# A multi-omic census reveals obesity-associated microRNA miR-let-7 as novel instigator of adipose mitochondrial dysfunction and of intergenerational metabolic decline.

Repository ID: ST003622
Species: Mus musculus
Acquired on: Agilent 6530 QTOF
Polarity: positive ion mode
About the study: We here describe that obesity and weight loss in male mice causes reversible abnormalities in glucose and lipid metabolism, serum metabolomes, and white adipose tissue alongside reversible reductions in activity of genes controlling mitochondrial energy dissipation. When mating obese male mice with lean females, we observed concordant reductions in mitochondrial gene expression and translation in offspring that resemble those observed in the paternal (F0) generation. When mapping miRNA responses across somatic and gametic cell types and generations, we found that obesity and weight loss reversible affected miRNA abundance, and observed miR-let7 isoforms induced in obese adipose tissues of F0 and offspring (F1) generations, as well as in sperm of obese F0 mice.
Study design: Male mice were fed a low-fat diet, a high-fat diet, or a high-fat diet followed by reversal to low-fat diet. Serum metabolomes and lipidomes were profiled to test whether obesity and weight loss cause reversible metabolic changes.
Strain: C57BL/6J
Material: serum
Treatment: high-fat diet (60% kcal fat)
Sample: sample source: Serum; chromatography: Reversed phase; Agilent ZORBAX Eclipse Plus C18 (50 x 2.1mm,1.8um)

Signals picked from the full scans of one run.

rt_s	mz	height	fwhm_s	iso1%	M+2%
569	459.276	1.2e3	10	-	-
569	998.690	7.0e2	5	-	-
569	456.308	6.8e2	6	-	-
570	100.184	1.0e3	9	-	-
570	173.081	7.7e2	7	-	-
570	238.907	6.7e2	3	-	-
570	239.148	6.6e2	5	-	-
570	397.234	6.6e2	3	-	-
570	182.961	1.3e3	3	-	-
570	112.017	9.9e2	2	-	-
570	217.105	2.0e3	7	-	-
571	187.983	3.3e3	8	-	-
571	279.151	2.4e3	7	36	-
571	147.951	1.6e3	7	-	-
571	147.077	1.1e3	5	-	-
571	86.947	9.4e2	5	-	-
571	114.955	8.9e2	8	-	-
571	127.975	8.3e2	7	-	-
571	104.958	7.7e2	2	-	-
571	284.908	7.5e2	6	-	-
571	97.954	7.2e2	4	-	-
571	70.992	1.7e3	8	-	-
571	102.961	9.9e2	5	-	-
571	422.326	6.9e2	4	-	-
571	471.275	6.7e2	11	-	-
571	140.071	6.7e2	3	-	-
571	139.988	1.6e3	5	-	-
571	346.132	1.0e3	5	-	-
571	211.947	8.9e2	7	-	-
572	69.995	3.9e3	9	-	-
572	124.964	3.2e3	8	-	-
572	190.979	1.3e3	8	-	-
572	111.020	3.2e3	8	-	-
572	100.959	2.7e3	10	-	-
572	92.006	2.3e3	8	-	-
572	126.962	1.4e3	6	-	-
572	443.310	1.2e3	7	-	-
572	326.376	1.0e3	3	-	-
572	106.086	6.9e2	10	-	-
572	91.008	2.9e3	9	-	-
572	92.505	2.1e3	8	-	-
572	85.941	1.5e3	8	-	-
572	147.979	1.4e3	4	-	-
572	521.241	1.2e3	6	-	-
572	106.047	1.0e3	8	-	-
572	64.081	8.5e2	8	-	-
572	124.086	8.2e2	12	-	-
573	145.112	9.6e2	4	-	-
573	293.886	3.5e3	3	-	-
573	352.339	1.1e3	13	-	-
573	455.304	9.0e2	4	-	-
573	873.612	6.9e2	2	-	-
573	223.989	2.9e3	12	-	-
573	250.864	1.3e3	5	-	-
573	295.885	1.2e3	3	-	-
573	334.913	1.0e3	4	-	-
573	252.858	1.0e3	4	-	-
573	224.991	8.5e2	11	-	-
573	152.036	7.1e2	8	-	-
574	60.045	1.9e3	17	-	-
574	332.916	9.9e2	5	-	-
574	291.890	3.6e3	5	-	-
574	300.882	8.0e2	2	-	-
574	182.189	6.9e2	3	-	-
574	297.886	6.8e2	4	-	-
574	151.035	2.9e3	6	-	-
574	458.276	2.2e3	13	42	-
574	232.893	1.5e3	2	-	-
574	185.132	1.3e3	3	-	-
574	169.046	7.4e2	6	-	-
575	503.267	9.9e2	7	37	-
575	257.939	9.6e2	5	-	-
575	93.504	8.8e2	3	-	-
575	259.936	8.3e2	6	-	-
575	90.610	7.6e2	5	-	-
575	273.918	3.5e3	4	-	-
575	923.010	1.7e3	3	-	-
575	138.979	1.1e3	9	-	-
575	234.886	8.8e2	5	-	-
576	214.917	1.4e3	5	-	-
576	82.022	9.9e2	8	-	-
576	152.948	8.5e2	3	-	-
576	249.650	7.0e2	3	-	-
576	248.861	9.8e2	7	-	-
576	270.166	8.9e2	4	-	-
576	153.034	8.3e2	5	-	-
576	201.977	7.4e2	7	-	-
576	255.942	1.7e3	4	-	-
576	275.916	1.2e3	6	-	-
576	330.916	7.4e2	4	-	-
576	274.909	6.8e2	3	-	-
577	140.962	3.2e3	5	-	-
577	110.010	2.6e3	7	-	-
577	223.991	2.5e3	2	-	-
577	173.079	7.7e2	7	-	-
577	82.024	7.1e2	5	-	-
577	289.891	2.8e3	6	-	-
577	112.017	1.2e3	7	-	-
577	121.170	1.0e3	7	-	-
577	149.982	9.4e2	3	-	-
577	129.982	7.1e2	4	-	-
577	89.010	1.8e3	3	-	-
577	114.067	1.4e3	23	-	-
578	181.989	1.7e3	10	-	-
578	133.973	1.3e3	6	-	-
578	126.985	1.2e3	3	-	-
578	230.891	2.7e3	8	-	-
578	87.510	8.1e2	9	-	-
578	109.949	7.6e2	2	-	-
578	376.822	7.4e2	7	-	-
579	153.955	8.9e2	6	-	-
579	145.971	1.7e3	2	-	-
579	196.995	6.8e2	7	-	-
580	95.966	7.9e2	4	-	-
580	178.991	6.6e2	5	-	-
580	318.790	8.9e2	2	-	-
581	297.882	6.8e2	4	-	-
581	89.584	1.5e3	20	-	-
581	83.940	7.6e2	6	-	-
581	285.894	1.7e3	7	-	-
581	286.892	1.2e3	8	-	-
582	183.990	3.4e3	12	-	-
582	151.949	9.2e2	6	-	-
582	112.956	6.6e2	4	-	-
582	145.975	1.2e3	2	-	-
582	111.020	9.1e2	3	-	-
582	151.952	8.8e2	6	-	-
582	127.460	6.8e2	3	-	-
582	90.009	3.4e3	17	-	-
582	180.989	2.7e3	16	-	-
582	291.883	8.4e2	4	-	-
583	100.933	1.4e3	13	-	-
583	259.894	6.7e2	3	-	-
583	109.945	2.0e3	12	-	-
583	56.943	1.8e3	13	-	-
583	145.982	9.1e2	3	-	-
583	318.795	8.7e2	4	-	-
583	79.943	8.0e2	6	-	-
583	363.790	6.7e2	3	-	-
584	139.964	3.9e3	17	-	-
584	153.959	8.4e2	5	-	-
584	304.893	1.5e3	7	-	-
585	88.510	2.2e3	17	-	-
585	95.969	1.0e3	3	-	-
585	120.969	8.3e2	3	-	-
585	89.609	9.6e2	13	-	-
585	150.988	7.5e2	6	-	-
585	68.994	3.1e3	16	-	-
585	279.858	1.1e3	3	-	-
586	318.887	1.7e3	3	27	51
586	308.858	1.4e3	2	-	-
586	98.969	1.1e3	2	-	-
586	277.862	2.3e3	4	-	-
586	186.973	2.1e3	11	-	-
586	90.903	1.3e3	3	-	-
586	170.963	1.3e3	2	-	-
586	118.909	8.6e2	3	-	-
586	121.171	1.2e3	6	-	-
586	294.866	9.4e2	3	-	-
586	67.936	8.8e2	8	-	-
587	154.968	2.4e3	20	-	-
587	200.997	9.2e2	2	-	-
587	924.011	8.7e2	12	-	-
587	100.157	8.3e2	16	-	-
587	140.993	8.9e2	9	-	-
588	112.957	1.3e3	17	-	-
588	247.942	1.3e3	7	-	-
588	282.911	1.7e3	3	-	-
588	299.909	8.4e2	5	-	-
588	420.321	7.7e2	5	-	-
588	149.987	2.9e3	18	-	-
588	108.962	2.3e3	17	-	-
588	241.883	2.2e3	4	-	-
588	258.887	1.9e3	17	-	-
588	299.913	1.3e3	3	-	-
588	288.898	8.1e2	3	-	-
588	117.934	7.9e2	10	-	-
588	272.905	7.1e2	3	-	-
589	241.887	1.9e3	3	-	-
589	288.893	9.1e2	6	-	-
589	111.019	8.7e2	10	-	-
589	150.990	8.0e2	4	-	-
589	289.889	7.9e2	6	-	-
589	197.993	6.6e2	3	-	-
589	113.963	1.7e3	16	-	-
589	285.896	1.2e3	8	-	-
589	127.457	7.0e2	6	-	-
589	147.983	6.7e2	5	-	-
589	89.008	7.8e2	5	-	-
590	102.127	9.9e2	7	-	-
590	89.010	7.4e2	6	-	-
590	142.053	2.4e3	8	-	-
590	140.962	1.2e3	2	-	-
590	151.949	7.0e2	7	-	-
591	328.916	1.0e3	6	-	-
592	441.300	8.3e2	5	-	-
592	95.971	7.3e2	4	-	-
592	178.991	8.1e2	14	-	-
593	186.967	1.6e3	7	-	-
593	109.948	1.4e3	6	-	-
593	153.951	7.3e2	5	-	-
593	132.001	6.9e2	6	-	-
593	288.897	9.3e2	2	-	-
593	230.888	8.0e2	2	-	-
593	145.979	1.0e3	4	-	-
594	171.991	8.2e2	4	-	-
594	140.962	1.3e3	6	-	-
596	127.456	8.6e2	2	-	-
596	328.917	6.9e2	3	-	-
598	236.940	6.9e2	9	-	-
598	223.993	1.1e3	1	-	-
600	223.989	1.4e3	2	-	-
